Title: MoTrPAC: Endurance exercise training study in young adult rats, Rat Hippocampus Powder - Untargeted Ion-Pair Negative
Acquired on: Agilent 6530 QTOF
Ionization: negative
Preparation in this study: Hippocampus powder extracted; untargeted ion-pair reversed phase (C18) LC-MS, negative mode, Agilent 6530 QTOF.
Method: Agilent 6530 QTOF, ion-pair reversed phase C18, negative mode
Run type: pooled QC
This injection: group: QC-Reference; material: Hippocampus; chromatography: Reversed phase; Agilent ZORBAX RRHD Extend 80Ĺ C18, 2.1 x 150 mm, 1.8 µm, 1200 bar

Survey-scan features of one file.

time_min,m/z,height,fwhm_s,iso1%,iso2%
16.18,423.259,1.0e3,15,-,-
16.18,571.504,9.5e2,7,-,-
16.18,1056.566,9.4e2,10,-,-
16.18,721.484,9.2e2,5,-,-
16.18,788.137,7.6e2,6,-,-
16.18,616.215,7.4e2,5,-,-
16.18,679.443,7.2e2,8,-,-
16.18,1151.912,5.9e2,29,-,-
16.20,974.703,2.1e3,5,-,-
16.20,834.470,1.9e3,6,55,-
16.20,645.493,1.7e3,8,66,-
16.20,950.884,1.6e3,14,-,-
16.20,703.161,1.1e3,9,-,-
16.20,535.409,9.9e2,8,42,-
16.20,570.329,9.8e2,19,-,-
16.20,1059.547,9.7e2,8,-,-
16.20,684.415,8.8e2,5,-,-
16.20,922.423,8.7e2,5,-,-
16.20,1027.859,8.5e2,11,101,-
16.20,621.557,8.3e2,6,-,-
16.20,802.482,8.2e2,6,-,-
16.20,982.019,8.2e2,36,-,-
16.20,1190.849,8.1e2,5,-,-
16.20,1193.954,5.8e2,8,-,-
16.21,612.547,1.8e3,11,-,-
16.21,648.471,1.8e3,6,47,-
16.21,831.497,1.5e3,6,41,-
16.21,700.186,1.3e3,8,-,-
16.21,429.208,1.2e3,6,-,-
16.21,867.730,1.1e3,6,61,-
16.21,508.239,9.5e2,17,-,-
16.21,1053.729,8.6e2,5,84,-
16.21,279.233,7.3e2,8,-,-
16.21,983.813,6.5e2,7,-,-
16.21,706.135,6.0e2,12,-,-
16.23,615.211,2.2e3,9,-,-
16.23,618.186,1.9e3,9,48,-
16.23,612.235,1.8e3,12,54,-
16.23,426.235,1.1e3,11,-,-
16.23,821.033,9.4e2,39,-,-
